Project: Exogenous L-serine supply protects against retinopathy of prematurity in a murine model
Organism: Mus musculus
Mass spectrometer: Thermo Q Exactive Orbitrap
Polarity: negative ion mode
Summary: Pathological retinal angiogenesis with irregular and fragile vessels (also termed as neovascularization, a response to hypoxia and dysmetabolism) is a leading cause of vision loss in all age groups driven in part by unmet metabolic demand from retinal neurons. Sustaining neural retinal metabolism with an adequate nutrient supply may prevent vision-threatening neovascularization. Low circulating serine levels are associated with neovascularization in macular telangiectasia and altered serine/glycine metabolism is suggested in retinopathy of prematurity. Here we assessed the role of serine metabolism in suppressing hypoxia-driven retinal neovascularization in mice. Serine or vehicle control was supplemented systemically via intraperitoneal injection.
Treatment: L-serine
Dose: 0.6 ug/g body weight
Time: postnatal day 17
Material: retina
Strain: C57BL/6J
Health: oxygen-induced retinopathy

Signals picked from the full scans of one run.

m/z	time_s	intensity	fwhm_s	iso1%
122.084	5	5.1e4	7	-
174.097	5	3.1e4	7	-
73.016	5	2.7e4	6	-
92.046	5	2.5e4	6	-
69.008	6	6.9e4	6	-
139.974	6	4.2e4	4	-
71.013	7	5.2e4	8	-
179.055	7	4.9e4	4	-
72.008	7	3.7e4	7	-
112.029	7	3.2e4	8	-
330.999	7	2.8e4	8	-
138.018	7	2.1e4	12	-
219.174	9	1.0e5	13	14
163.111	9	4.1e4	10	-
95.979	10	1.1e5	182	14
173.956	10	6.1e4	33	15
194.938	10	5.7e4	44	-
174.953	10	4.0e4	38	-
313.163	10	3.6e4	30	-
155.945	10	3.0e4	35	-
139.005	10	1.6e4	67	-
208.933	10	1.6e4	9	-
203.833	10	1.3e4	11	-
116.927	12	9.7e4	58	-
196.993	12	9.1e4	92	-
96.976	12	7.2e4	161	-
310.901	12	2.6e4	25	-
485.132	12	2.4e4	35	-
212.833	12	2.2e4	11	-
214.831	12	2.1e4	11	-
134.972	12	1.3e4	35	-
292.890	13	4.1e4	26	-
194.904	15	6.6e4	19	-
106.048	15	1.6e4	9	-
327.190	16	1.4e4	27	-
117.019	20	4.8e4	12	-
72.992	20	1.4e4	11	-
139.069	20	1.4e4	13	-
109.018	20	1.2e4	33	-
106.060	21	4.0e4	15	-
190.080	21	1.4e4	17	-
107.055	21	1.3e4	8	-
186.066	21	1.2e4	13	-
82.953	21	1.2e4	21	-
78.386	23	1.7e4	44	-
94.996	23	1.3e4	9	-
178.097	23	1.3e4	8	-
77.968	24	3.0e4	83	-
513.163	24	1.8e4	23	-
233.923	24	1.5e4	48	-
88.491	24	1.5e4	38	-
221.870	24	1.5e4	12	-
217.834	24	1.4e4	34	-
120.031	24	1.4e4	15	-
94.962	26	2.8e4	22	-
221.029	26	1.4e4	31	-
205.831	28	1.3e4	5	-
105.935	29	5.8e4	129	-
194.904	29	5.7e4	32	-
133.990	29	4.1e4	44	-
196.865	29	3.3e4	155	-
336.897	29	2.8e4	59	-
100.683	29	1.2e4	44	-
499.148	31	2.6e4	28	-
215.836	31	2.5e4	46	-
207.011	31	1.9e4	56	-
166.097	31	1.8e4	25	-
147.074	31	1.7e4	131	-
106.059	32	1.1e5	10	-
93.008	32	8.4e4	160	-
226.091	32	1.3e4	20	-
254.103	32	1.3e4	24	-
132.083	33	1.3e4	81	-
184.069	35	1.4e4	20	-
202.108	35	1.3e4	27	-
153.077	35	1.3e4	37	-
173.057	36	1.9e4	74	-
201.096	36	1.3e4	33	-
258.920	37	1.5e4	29	-
294.110	37	1.2e4	30	-
84.718	39	2.1e4	20	-
78.387	39	2.1e4	16	-
281.114	39	2.0e4	90	-
221.876	39	1.8e4	13	-
231.087	39	1.8e4	34	-
144.019	39	1.6e4	39	-
280.094	39	1.4e4	12	-
235.974	39	1.3e4	17	-
265.120	39	1.3e4	32	-
188.064	39	1.3e4	22	-
156.055	40	1.1e5	192	-
176.081	40	6.0e4	183	-
123.066	40	3.7e4	148	-
211.080	40	1.3e4	26	-
190.061	41	2.4e4	86	-
94.963	41	2.1e4	20	-
192.051	41	1.4e4	30	-
341.194	43	2.5e4	65	-
283.130	43	1.3e4	13	-
134.046	44	4.9e4	40	-
107.933	44	3.2e4	119	-
123.038	44	2.2e4	41	-
203.075	44	1.6e4	79	-
154.941	45	6.6e4	161	-
179.092	45	2.9e4	155	-
139.061	45	2.9e4	153	-
175.097	45	2.0e4	107	-
132.029	45	1.2e4	49	-
183.030	45	1.2e4	41	-
124.058	47	2.2e4	11	-
84.716	47	2.0e4	5	-
241.119	47	1.9e4	148	-
135.944	47	1.4e4	33	-
124.014	47	1.4e4	10	-
112.014	47	1.4e4	7	-
145.014	47	1.4e4	11	-
153.040	47	1.3e4	8	-
78.356	47	1.2e4	21	-
284.125	48	1.2e4	25	-
107.015	49	4.4e4	5	-
249.088	49	2.0e4	30	-
83.010	49	1.5e4	36	-
221.103	49	1.3e4	48	-
203.056	51	2.8e4	91	-
263.104	51	1.2e4	28	-
122.054	52	3.3e4	188	-
254.103	52	1.3e4	17	-
221.878	52	1.3e4	16	-
226.091	53	1.6e4	69	-
235.072	54	1.5e4	29	-
127.896	54	1.2e4	21	-
188.056	56	1.0e5	180	-
174.077	56	1.0e5	191	10
135.030	56	9.9e4	191	-
117.019	56	9.9e4	74	-
191.092	56	9.6e4	183	-
196.061	56	9.4e4	156	-
203.092	56	9.3e4	190	-
135.066	56	9.2e4	165	-
119.024	56	8.8e4	192	-
228.088	56	8.6e4	191	-
199.072	56	8.4e4	179	-
211.072	56	8.4e4	184	-
148.061	56	8.2e4	188	-
230.103	56	8.1e4	34	-
169.050	56	7.4e4	179	-
243.099	56	7.2e4	188	-
229.083	56	7.1e4	178	-
147.030	56	7.0e4	162	-
146.054	56	6.9e4	191	-
193.071	56	6.6e4	30	-
188.093	56	6.5e4	163	-
239.104	56	6.4e4	179	-
205.072	56	6.3e4	36	-
255.099	56	6.3e4	42	-
176.056	56	6.3e4	104	-
146.046	56	6.2e4	21	-
155.035	56	6.1e4	188	-
191.056	56	6.0e4	46	-
223.072	56	5.7e4	173	-
104.024	56	5.6e4	58	-
79.029	56	5.0e4	178	-
84.044	56	4.9e4	21	-
242.103	56	4.8e4	43	-
199.061	56	4.7e4	182	-
84.027	56	4.6e4	99	-
251.104	56	4.6e4	17	-
122.071	56	4.5e4	176	-
125.070	56	4.2e4	26	-
215.092	56	4.1e4	46	-
224.093	56	4.1e4	190	-
226.072	56	3.8e4	179	-
231.099	56	3.7e4	125	-
240.088	56	3.7e4	47	-
185.045	56	3.6e4	191	-
160.069	56	3.5e4	165	-
327.179	56	3.4e4	67	-
149.070	56	3.3e4	43	-
141.065	56	3.2e4	43	-
181.072	56	3.1e4	14	-
152.081	56	3.0e4	141	-
137.070	56	3.0e4	30	-
214.108	56	2.8e4	179	-
205.108	56	2.7e4	25	-
199.080	56	2.7e4	111	-
78.387	56	2.7e4	8	-
253.083	56	2.6e4	46	-
96.044	56	2.5e4	127	-
201.096	56	2.4e4	31	-
160.086	56	2.3e4	26	-
88.492	56	2.2e4	20	-
259.094	56	2.2e4	21	-
153.065	56	2.1e4	33	-
208.061	56	2.1e4	45	-
244.083	56	2.1e4	32	-
254.115	56	2.1e4	33	-
245.078	56	2.0e4	25	-
228.099	56	1.9e4	132	-
157.317	56	1.9e4	26	-
178.097	56	1.8e4	55	-
